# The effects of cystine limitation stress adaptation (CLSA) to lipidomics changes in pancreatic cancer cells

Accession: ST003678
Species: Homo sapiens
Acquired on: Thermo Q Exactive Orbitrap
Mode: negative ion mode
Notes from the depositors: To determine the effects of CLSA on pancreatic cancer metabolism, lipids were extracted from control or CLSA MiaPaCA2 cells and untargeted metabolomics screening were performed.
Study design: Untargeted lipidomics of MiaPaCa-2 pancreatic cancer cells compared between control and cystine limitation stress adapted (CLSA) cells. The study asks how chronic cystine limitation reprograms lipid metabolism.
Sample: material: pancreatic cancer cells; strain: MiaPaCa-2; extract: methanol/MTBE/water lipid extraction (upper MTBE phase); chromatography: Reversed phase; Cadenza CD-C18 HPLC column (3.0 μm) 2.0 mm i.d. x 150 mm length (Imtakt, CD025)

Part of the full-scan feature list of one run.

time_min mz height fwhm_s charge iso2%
3.26 577.251 5.4e4 24 - -
3.26 186.114 5.4e4 25 - -
3.26 232.091 5.3e4 49 - -
3.26 155.109 4.9e4 36 - -
3.26 333.018 4.6e4 60 - -
3.31 612.333 2.9e5 21 1 -
3.31 283.228 1.4e5 28 - -
3.31 442.318 1.1e5 13 - -
3.31 410.238 1.0e5 21 - -
3.31 231.051 9.1e4 33 - -
3.31 660.256 9.0e4 11 - -
3.31 153.020 8.4e4 44 - -
3.31 565.252 8.0e4 46 - -
3.31 329.234 7.4e4 16 - -
3.31 363.130 7.3e4 26 - -
3.31 595.298 7.0e4 18 - -
3.31 561.219 7.0e4 21 - -
3.31 351.009 6.6e4 71 - -
3.31 415.123 6.3e4 54 - -
3.31 332.144 6.2e4 24 - -
3.31 287.223 5.9e4 34 - -
3.31 507.209 5.8e4 26 - -
3.31 381.110 5.1e4 30 - -
3.31 589.251 4.9e4 21 - -
3.35 588.332 5.5e5 24 1 -
3.35 144.924 3.9e5 16 - -
3.35 397.227 9.4e4 15 - -
3.35 254.939 7.1e4 71 - -
3.35 494.225 6.7e4 15 - -
3.35 583.262 6.6e4 19 - -
3.35 319.039 6.5e4 35 - -
3.35 424.183 5.8e4 33 - -
3.40 450.263 2.6e5 27 1 -
3.40 592.267 1.8e5 21 - -
3.40 535.240 1.1e5 34 - -
3.40 441.253 9.3e4 17 - -
3.40 415.198 8.7e4 21 - -
3.40 191.014 7.7e4 27 - -
3.40 230.029 7.6e4 19 - -
3.44 538.315 4.6e5 29 1 -
3.44 257.176 3.0e5 19 - -
3.44 381.313 3.0e5 16 1 -
3.44 801.989 2.5e5 17 1 -
3.44 481.230 1.4e5 62 - -
3.44 477.198 1.3e5 34 - -
3.44 347.205 1.3e5 14 - -
3.44 313.145 1.2e5 14 - -
3.44 385.112 1.2e5 17 - -
3.44 445.172 1.1e5 19 - -
3.44 163.052 1.0e5 35 - -
3.44 551.270 9.2e4 19 - -
3.44 421.209 8.9e4 35 - -
3.44 465.198 8.3e4 19 - -
3.44 304.112 8.1e4 26 - -
3.49 154.975 5.2e5 67 - -
3.49 502.285 3.0e5 21 1 -
3.49 288.182 2.1e5 27 - -
3.49 206.973 1.8e5 60 - -
3.49 496.305 1.5e5 19 - -
3.49 377.182 1.4e5 8 - -
3.49 437.204 1.3e5 41 - -
3.49 549.255 1.3e5 26 - -
3.49 365.182 1.1e5 60 - -
3.49 263.077 8.6e4 10 - -
3.49 293.124 8.3e4 15 - -
3.49 269.176 4.7e4 24 - -
3.51 564.333 3.0e5 26 1 -
3.51 614.350 2.2e5 24 - -
3.51 475.219 1.5e5 182 - -
3.51 230.987 1.2e5 75 - -
3.51 519.245 1.1e5 48 - -
3.51 533.261 1.0e5 13 - -
3.51 487.181 9.6e4 34 - -
3.51 259.155 9.5e4 10 - -
3.51 431.156 9.0e4 39 - -
3.51 591.267 8.8e4 13 - -
3.51 577.288 8.6e4 13 - -
3.51 545.223 8.2e4 21 - -
3.51 605.245 4.8e4 19 - -
3.54 274.101 1.1e5 21 - -
3.54 337.030 9.8e4 30 - -
3.54 533.224 9.3e4 33 - -
3.54 429.177 8.7e4 16 - -
3.54 199.171 8.6e4 10 - -
3.54 420.197 8.2e4 39 - -
3.57 431.329 3.2e5 14 - -
3.57 409.237 1.6e5 16 - -
3.57 421.172 1.2e5 33 - -
3.57 321.156 9.2e4 19 - -
3.57 561.257 8.3e4 27 - -
3.57 451.039 4.6e4 18 - -
3.61 568.267 2.7e5 24 1 -
3.61 594.283 1.2e5 27 - -
3.61 636.256 1.0e5 24 - -
3.61 489.198 9.7e4 21 - -
3.61 451.183 9.6e4 32 - -
3.61 407.157 8.0e4 49 - -
3.61 445.134 7.7e4 24 - -
3.61 585.257 7.7e4 19 - -
3.61 159.031 7.2e4 17 - -
